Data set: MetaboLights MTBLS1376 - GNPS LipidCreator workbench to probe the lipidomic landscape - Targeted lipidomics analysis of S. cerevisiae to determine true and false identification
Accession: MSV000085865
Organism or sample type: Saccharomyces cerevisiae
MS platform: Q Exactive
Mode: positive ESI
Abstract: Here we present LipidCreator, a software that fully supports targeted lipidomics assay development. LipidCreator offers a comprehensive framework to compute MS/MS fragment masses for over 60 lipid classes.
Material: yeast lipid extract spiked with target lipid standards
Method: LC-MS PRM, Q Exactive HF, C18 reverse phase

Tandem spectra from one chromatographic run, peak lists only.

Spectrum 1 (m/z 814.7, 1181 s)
(184.1,999) (185.1,101) (211.9,315) (211.9,82) (211.9,78) (211.9,105) (212.0,88) (212.0,64) (303.5,48)

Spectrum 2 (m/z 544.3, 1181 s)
(51.3,35) (65.2,37) (74.0,38) (77.3,43) (84.4,45) (90.5,42) (137.1,43) (171.6,36) (211.8,999) (227.4,37) (303.5,171) (472.0,39)

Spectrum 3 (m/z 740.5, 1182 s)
(52.2,51) (53.9,39) (55.4,39) (55.7,38) (62.8,38) (74.5,45) (82.8,48) (142.9,72) (211.9,57) (211.9,999) (211.9,176) (211.9,292) (211.9,385) (212.0,306) (212.0,164) (305.2,42) (434.0,51) (495.1,46) (543.9,41) (561.1,43) (575.5,500) (684.8,47)

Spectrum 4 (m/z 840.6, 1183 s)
(60.1,29) (67.8,33) (67.9,23) (135.9,25) (186.5,23) (187.9,25) (223.6,28) (228.9,26) (237.9,24) (303.5,104) (513.7,31) (528.8,243) (546.8,999) (608.7,38) (626.8,158) (644.8,245) (659.8,29) (712.6,34)

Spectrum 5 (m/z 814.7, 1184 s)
(184.1,999) (185.1,89) (211.7,133) (211.7,347)

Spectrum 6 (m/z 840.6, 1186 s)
(72.6,20) (86.0,21) (91.7,20) (97.3,24) (353.2,22) (368.6,21) (524.8,23) (528.8,229) (546.8,999) (608.7,71) (626.8,132) (644.8,258) (711.8,56) (718.9,20)

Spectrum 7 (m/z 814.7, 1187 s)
(70.8,27) (74.4,22) (110.4,20) (184.1,999) (185.1,89) (211.7,159) (211.7,538) (241.9,30) (425.5,22)

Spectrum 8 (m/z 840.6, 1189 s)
(211.9,26) (211.9,433) (212.0,114) (528.8,126) (546.8,999) (604.9,21) (608.7,29) (626.8,98) (644.8,217) (781.5,24)

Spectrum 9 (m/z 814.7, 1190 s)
(63.3,20) (128.9,20) (158.4,20) (184.1,999) (185.1,109) (211.7,486)

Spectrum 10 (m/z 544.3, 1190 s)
(52.3,48) (60.7,51) (63.1,47) (64.7,47) (67.6,54) (78.0,46) (80.7,49) (85.3,42) (85.4,42) (87.6,50) (100.9,41) (129.0,46) (211.9,55) (211.9,66) (211.9,999) (212.0,481) (218.9,48) (288.0,46) (303.5,219) (366.5,44)

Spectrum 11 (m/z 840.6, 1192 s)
(80.2,23) (303.5,88) (528.8,186) (546.8,999) (608.7,32) (626.8,107) (644.8,237) (712.8,53)

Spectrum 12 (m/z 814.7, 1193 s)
(62.6,24) (63.7,27) (77.4,22) (95.3,22) (100.3,21) (106.2,22) (112.4,21) (141.9,21) (145.5,20) (157.3,26) (184.1,999) (185.1,101) (211.7,702) (303.5,73) (311.7,23) (322.6,23) (353.8,23) (355.1,24) (657.7,24)

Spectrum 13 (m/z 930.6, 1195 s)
(65.7,61) (65.7,43) (80.6,51) (82.6,42) (103.9,44) (104.8,45) (122.3,46) (124.7,50) (126.7,42) (149.7,47) (185.1,53) (211.9,87) (211.9,224) (211.9,425) (212.0,999) (230.6,45) (238.7,44) (280.8,45) (304.2,44) (393.8,55) (438.1,50) (658.8,47)

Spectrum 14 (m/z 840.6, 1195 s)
(77.3,20) (113.3,20) (120.7,20) (127.0,21) (149.3,22) (157.4,24) (183.0,21) (255.2,22) (286.3,21) (329.0,24) (528.8,232) (546.8,999) (608.7,31) (626.8,175) (644.8,306) (712.8,96)

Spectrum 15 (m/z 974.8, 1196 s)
(71.3,47) (71.4,53) (80.2,52) (85.0,55) (100.1,49) (106.0,53) (116.4,49) (178.1,49) (203.8,51) (211.9,63) (211.9,290) (211.9,274) (211.9,999) (212.0,780) (262.6,53) (309.4,54) (310.3,59) (341.2,60) (398.7,52) (474.9,56) (651.3,50) (798.2,58)

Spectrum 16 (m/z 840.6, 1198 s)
(67.8,22) (77.1,22) (507.9,22) (528.8,193) (546.8,999) (608.7,23) (626.8,103) (644.8,272) (713.0,79)

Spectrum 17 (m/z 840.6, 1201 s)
(65.2,20) (303.5,39) (528.8,203) (546.8,999) (608.7,37) (626.8,112) (644.8,265) (712.2,22)

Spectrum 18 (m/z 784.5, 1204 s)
(68.3,51) (73.3,53) (74.8,54) (77.7,56) (83.8,58) (91.1,53) (95.1,55) (100.1,51) (153.1,63) (176.5,52) (208.0,201) (211.9,159) (211.9,499) (211.9,586) (212.0,999) (212.0,223) (286.8,62) (340.9,55) (467.4,245) (493.4,221) (495.4,100) (576.6,58)

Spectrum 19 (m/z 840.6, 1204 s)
(70.9,20) (70.9,20) (97.9,21) (168.5,21) (175.7,21) (190.5,21) (292.7,22) (303.5,100) (396.6,22) (419.8,21) (524.8,21) (528.8,220) (546.8,999) (608.7,79) (626.8,114) (644.8,251) (712.6,70) (815.4,23)

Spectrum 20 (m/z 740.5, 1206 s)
(55.9,42) (59.5,44) (63.0,42) (71.4,45) (71.5,42) (85.6,43) (89.2,41) (133.5,54) (135.7,46) (162.0,44) (175.8,43) (211.9,75) (211.9,219) (211.9,136) (212.0,999) (212.0,336) (222.7,50) (255.8,42) (349.9,45) (446.8,52) (658.1,54) (669.2,44)

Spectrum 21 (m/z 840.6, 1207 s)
(62.1,20) (64.1,23) (89.5,20) (91.8,21) (101.4,23) (103.2,21) (109.9,21) (164.4,21) (168.4,24) (253.1,23) (283.2,22) (303.5,79) (481.0,26) (524.8,36) (528.8,188) (546.8,999) (608.7,28) (626.8,110) (644.8,240) (712.6,89) (716.9,24)

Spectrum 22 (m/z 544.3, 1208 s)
(50.5,43) (51.5,43) (56.3,44) (57.8,44) (60.2,45) (65.2,46) (69.2,48) (72.1,45) (77.3,49) (77.4,45) (84.9,47) (89.7,43) (92.3,52) (103.6,43) (117.9,45) (130.0,44) (211.8,999) (211.8,403) (286.0,48) (303.5,116) (399.1,49) (402.4,51)

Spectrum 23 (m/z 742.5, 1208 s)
(71.5,22) (86.8,24) (211.9,85) (211.9,110) (211.9,62) (212.0,447) (212.0,108) (404.8,33) (506.8,34) (510.8,73) (528.8,698) (546.8,999) (608.7,30) (626.8,31) (661.6,26)

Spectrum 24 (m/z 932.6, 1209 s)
(65.9,40) (68.6,45) (71.5,42) (71.5,44) (72.6,38) (75.7,45) (88.6,41) (92.3,42) (115.2,45) (132.0,39) (199.8,38) (204.4,41) (211.9,69) (211.9,366) (212.0,999) (212.0,40) (216.2,45) (278.1,42) (303.5,115) (371.2,54) (540.8,147) (620.6,41)

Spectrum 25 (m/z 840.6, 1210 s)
(65.2,22) (70.7,22) (85.7,22) (104.9,21) (200.6,22) (276.1,20) (303.5,94) (330.6,20) (400.2,23) (461.0,28) (496.3,21) (528.8,218) (546.8,999) (608.7,30) (626.8,124) (644.8,234) (711.7,82)

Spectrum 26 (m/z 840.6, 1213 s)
(74.6,23) (77.9,21) (120.6,21) (133.0,26) (166.5,21) (211.9,96) (211.9,78) (211.9,166) (212.0,389) (271.5,21) (272.9,21) (303.5,59) (528.8,254) (546.8,999) (608.7,32) (626.8,136) (644.8,264)

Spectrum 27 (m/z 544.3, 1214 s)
(53.6,55) (54.6,47) (60.7,49) (61.7,52) (65.8,46) (71.4,59) (71.6,53) (79.0,47) (81.1,50) (94.1,48) (121.6,47) (148.3,46) (172.5,46) (186.9,55) (211.9,215) (211.9,212) (211.9,217) (211.9,634) (212.0,999) (303.5,89) (322.5,49) (341.3,49)

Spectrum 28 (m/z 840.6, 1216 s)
(60.1,24) (62.3,20) (65.0,23) (65.1,28) (67.9,30) (101.1,21) (125.2,23) (137.5,25) (229.0,21) (241.0,23) (265.8,22) (303.5,107) (311.0,25) (510.5,23) (528.8,215) (546.8,999) (626.8,123) (644.8,256) (712.8,53) (712.8,23) (739.4,23) (828.1,24)

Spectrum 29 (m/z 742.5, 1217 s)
(65.0,22) (73.6,20) (162.5,20) (222.7,22) (303.5,72) (390.3,21) (506.8,26) (510.8,102) (524.8,23) (528.8,657) (546.8,999) (579.3,20) (608.7,29) (626.8,44) (712.9,71)

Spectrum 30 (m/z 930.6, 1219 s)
(65.5,48) (68.3,42) (69.3,49) (75.5,42) (78.7,45) (104.6,44) (113.2,43) (142.2,44) (154.2,51) (188.8,44) (194.2,49) (209.4,44) (211.9,210) (211.9,189) (211.9,564) (212.0,999) (227.9,50) (289.8,46) (303.5,212) (386.6,50) (542.3,61) (564.8,48)

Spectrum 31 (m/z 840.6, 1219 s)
(60.1,21) (96.6,21) (141.0,21) (366.7,21) (423.0,24) (528.8,182) (546.8,999) (608.7,29) (626.8,113) (630.3,20) (644.8,247) (704.9,20) (712.8,49)

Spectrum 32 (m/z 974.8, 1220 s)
(67.6,50) (77.8,56) (77.9,53) (119.6,54) (165.2,57) (179.8,67) (211.9,91) (211.9,812) (212.0,999) (214.8,58) (229.2,55) (265.2,61) (357.8,65) (361.1,58) (397.0,61) (442.3,55) (507.5,61) (629.1,54) (636.6,58) (747.9,55) (835.5,66) (915.2,59)

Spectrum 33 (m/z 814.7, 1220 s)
(60.3,31) (62.7,25) (62.8,29) (68.0,30) (97.0,29) (107.3,27) (143.6,27) (147.4,27) (156.3,29) (157.3,25) (167.4,26) (168.5,27) (184.1,999) (185.1,159) (211.7,472) (211.7,411) (218.7,33) (285.9,25) (309.3,26) (350.1,31) (503.7,31) (712.9,39)

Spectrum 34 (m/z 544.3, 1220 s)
(57.8,49) (64.8,44) (65.0,52) (74.0,47) (96.1,45) (100.9,51) (142.1,49) (147.6,40) (204.1,44) (211.8,999) (211.8,408) (227.6,55) (303.5,160)

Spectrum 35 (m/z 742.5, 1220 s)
(54.6,20) (65.1,25) (70.7,23) (77.0,24) (88.5,20) (101.5,20) (132.8,23) (175.8,21) (192.8,21) (358.5,21) (379.9,22) (448.8,34) (506.8,30) (510.8,38) (528.8,729) (546.8,999) (695.6,23) (712.9,102) (742.6,23)

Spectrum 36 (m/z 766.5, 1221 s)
(56.3,46) (60.8,47) (60.9,50) (68.6,45) (71.5,50) (74.7,48) (89.6,50) (99.9,46) (102.2,46) (111.7,47) (122.7,45) (198.2,46) (211.9,92) (211.9,128) (211.9,215) (211.9,453) (212.0,999) (214.5,52) (240.5,54) (242.0,45) (394.9,49) (407.9,46)

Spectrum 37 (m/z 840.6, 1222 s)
(70.7,20) (303.5,40) (528.8,209) (546.8,999) (608.7,23) (626.8,137) (644.8,237) (712.9,75)

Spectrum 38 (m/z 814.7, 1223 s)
(65.2,25) (75.5,27) (88.8,24) (100.5,24) (120.4,25) (122.3,26) (184.1,999) (185.1,97) (211.7,628) (211.7,227) (221.7,27) (249.1,27) (261.2,31) (303.5,109) (395.6,26) (420.9,31)

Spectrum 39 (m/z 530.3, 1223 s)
(57.1,48) (63.1,52) (73.0,78) (89.1,73) (105.5,50) (133.1,50) (165.1,75) (186.0,49) (211.9,112) (211.9,279) (212.0,999) (212.0,447) (236.5,49) (248.0,63) (257.2,70) (291.2,52) (303.5,157) (313.3,67) (359.2,398) (485.3,281) (495.4,253) (530.4,217)

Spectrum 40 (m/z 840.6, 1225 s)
(67.7,21) (67.8,22) (169.9,21) (281.5,20) (524.6,20) (528.8,213) (546.8,999) (626.8,96) (644.8,208) (711.8,47) (840.7,34)

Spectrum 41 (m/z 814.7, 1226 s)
(57.9,26) (58.7,27) (59.2,27) (59.3,25) (59.6,26) (80.2,27) (87.6,28) (90.6,23) (90.7,26) (102.4,26) (108.3,27) (116.0,24) (141.4,24) (161.4,29) (184.1,999) (185.1,53) (199.1,27) (211.7,406) (211.7,357) (359.3,25) (376.1,28) (459.8,24)

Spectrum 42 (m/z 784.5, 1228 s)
(68.6,55) (82.3,51) (89.9,50) (111.6,52) (118.4,56) (131.5,55) (135.9,55) (146.4,63) (161.8,52) (194.4,57) (195.5,54) (208.0,64) (211.9,77) (211.9,385) (211.9,760) (212.0,999) (221.4,59) (232.6,64) (298.8,62) (327.1,64) (599.4,65) (626.2,54)

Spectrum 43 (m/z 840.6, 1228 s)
(68.0,25) (303.5,67) (528.8,220) (546.8,999) (608.7,35) (626.8,121) (644.8,334) (658.8,22) (712.6,71) (813.6,21)

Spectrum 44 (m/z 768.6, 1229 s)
(55.7,53) (57.9,37) (58.2,43) (60.1,45) (65.0,46) (67.8,44) (93.0,42) (93.6,38) (97.4,36) (99.7,36) (113.8,36) (132.2,36) (145.7,36) (381.0,47) (467.4,999) (495.4,953) (579.5,547) (619.0,45) (620.6,49) (712.9,101) (747.1,38)

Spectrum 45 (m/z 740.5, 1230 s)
(74.6,63) (74.7,61) (74.8,63) (77.3,68) (77.9,59) (83.6,61) (87.2,62) (94.2,58) (107.3,60) (158.4,65) (196.3,58) (198.6,58) (211.9,107) (211.9,999) (212.0,986) (212.5,60) (246.7,61) (278.1,71) (296.6,67) (298.9,67) (350.4,58) (446.9,93)

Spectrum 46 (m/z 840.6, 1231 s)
(95.4,20) (139.0,21) (155.0,20) (180.7,20) (241.5,21) (429.7,21) (524.8,25) (528.8,230) (546.8,999) (608.7,25) (626.8,132) (644.8,386) (712.6,75) (716.1,26)

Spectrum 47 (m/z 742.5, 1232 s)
(55.5,25) (65.7,22) (71.3,23) (71.4,20) (211.9,39) (212.0,498) (303.5,52) (426.8,24) (510.8,36) (528.8,717) (546.8,999) (552.3,22) (556.0,21) (626.8,34)

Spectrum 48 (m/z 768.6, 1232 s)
(58.1,40) (58.8,40) (59.5,38) (65.2,41) (73.7,40) (77.6,42) (81.2,44) (91.6,40) (98.0,42) (106.4,39) (122.4,43) (130.7,41) (132.7,51) (151.3,42) (156.0,49) (196.2,42) (284.4,40) (467.4,999) (489.8,43) (495.4,786) (579.5,517) (712.7,110)

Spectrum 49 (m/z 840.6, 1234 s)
(65.1,21) (74.1,24) (93.0,21) (104.4,23) (149.0,20) (186.1,22) (194.5,23) (219.1,20) (268.0,21) (303.5,46) (528.8,223) (546.8,999) (560.8,20) (608.7,36) (626.8,112) (644.8,223) (687.7,22) (712.4,77) (756.0,23) (790.6,27)

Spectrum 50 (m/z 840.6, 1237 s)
(211.9,311) (212.0,171) (528.8,162) (546.8,999) (608.7,59) (626.8,102) (644.8,268) (678.2,21) (744.7,21) (840.7,38)

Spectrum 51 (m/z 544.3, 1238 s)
(60.6,44) (65.5,42) (65.7,40) (67.3,39) (74.4,41) (75.5,42) (85.5,40) (87.1,38) (121.8,37) (183.9,43) (198.1,41) (211.9,56) (212.0,999) (212.0,252) (215.9,43) (267.4,40) (303.5,102) (304.4,43) (371.5,45) (396.1,41) (498.8,41) (528.0,41)

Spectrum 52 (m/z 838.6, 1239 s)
(62.3,56) (73.0,86) (75.8,58) (88.4,54) (96.2,64) (97.6,53) (124.6,59) (165.8,59) (212.3,58) (216.5,59) (259.7,57) (289.8,60) (292.5,65) (303.5,130) (322.1,64) (446.9,95) (506.2,59) (506.6,73) (544.9,71) (713.0,210) (731.1,68) (838.7,999)

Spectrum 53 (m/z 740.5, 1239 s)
(70.6,42) (77.1,38) (77.2,38) (95.2,36) (96.0,37) (98.7,39) (123.1,39) (136.8,34) (162.6,33) (303.5,147) (412.1,40) (598.0,38) (712.9,124) (740.6,999)

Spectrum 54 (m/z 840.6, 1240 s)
(303.5,53) (528.8,221) (546.8,999) (608.7,32) (626.8,135) (644.8,277) (712.7,35) (712.8,29) (840.7,30)

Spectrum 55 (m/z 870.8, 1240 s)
(65.8,48) (71.5,41) (74.7,41) (75.2,40) (77.8,42) (78.0,39) (83.7,39) (122.4,39) (165.0,41) (184.1,59) (208.3,38) (211.9,999) (212.0,170) (244.4,45) (303.5,155) (310.1,45) (366.1,41) (476.7,40) (537.0,38) (626.4,39) (786.5,41) (804.3,40)

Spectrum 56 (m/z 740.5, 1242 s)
(54.5,62) (59.0,50) (59.0,56) (70.6,55) (71.7,54) (72.4,52) (77.2,71) (87.4,60) (170.1,54) (175.2,55) (202.9,55) (203.2,53) (242.1,60) (275.7,57) (375.9,59) (383.1,54) (389.1,53) (423.0,64) (446.9,101) (573.0,58) (712.5,237) (740.6,999)

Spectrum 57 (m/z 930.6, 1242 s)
(69.1,46) (70.6,49) (75.3,42) (86.7,46) (122.9,48) (123.2,45) (159.2,45) (162.8,50) (202.2,48) (211.9,999) (212.0,337) (226.8,49) (288.4,49) (290.6,50) (303.5,103) (338.5,51) (394.2,46) (399.0,45) (456.0,46)

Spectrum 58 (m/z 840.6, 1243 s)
(191.4,22) (303.5,32) (528.8,227) (546.8,999) (608.7,34) (626.8,142) (644.8,266) (712.8,49) (781.6,24) (840.7,79)

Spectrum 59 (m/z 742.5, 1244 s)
(119.9,21) (303.5,104) (393.0,20) (426.8,22) (448.8,20) (510.8,89) (528.8,755) (546.8,999) (608.7,26) (626.8,29) (712.9,30)

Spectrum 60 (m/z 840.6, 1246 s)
(65.1,22) (528.8,255) (546.8,999) (626.8,89) (644.8,252) (713.0,73) (781.6,23) (840.7,66)

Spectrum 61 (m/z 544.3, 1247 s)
(60.2,45) (65.0,46) (70.6,42) (73.8,49) (83.0,43) (119.7,42) (127.4,45) (142.1,43) (148.2,45) (149.2,46) (168.9,42) (172.1,43) (183.1,53) (206.0,43) (211.8,366) (211.8,999) (277.1,45) (281.0,46) (299.1,45) (303.5,232) (470.5,52) (487.8,44)

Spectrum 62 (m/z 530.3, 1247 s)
(51.5,41) (59.8,41) (60.8,44) (65.7,41) (65.7,46) (73.0,41) (77.7,39) (108.6,40) (129.5,41) (133.1,72) (165.1,50) (211.9,189) (212.0,999) (212.0,308) (257.2,58) (291.2,81) (359.2,376) (362.9,43) (485.3,209) (495.4,184) (524.0,41) (530.4,229)

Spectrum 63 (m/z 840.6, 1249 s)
(142.9,32) (283.4,21) (303.5,95) (429.9,21) (446.0,20) (474.5,21) (489.6,21) (502.3,23) (528.8,242) (540.1,23) (546.8,999) (565.2,21) (605.5,26) (611.0,22) (626.8,121) (644.8,287) (711.6,79) (720.6,29) (791.0,21) (840.7,244)
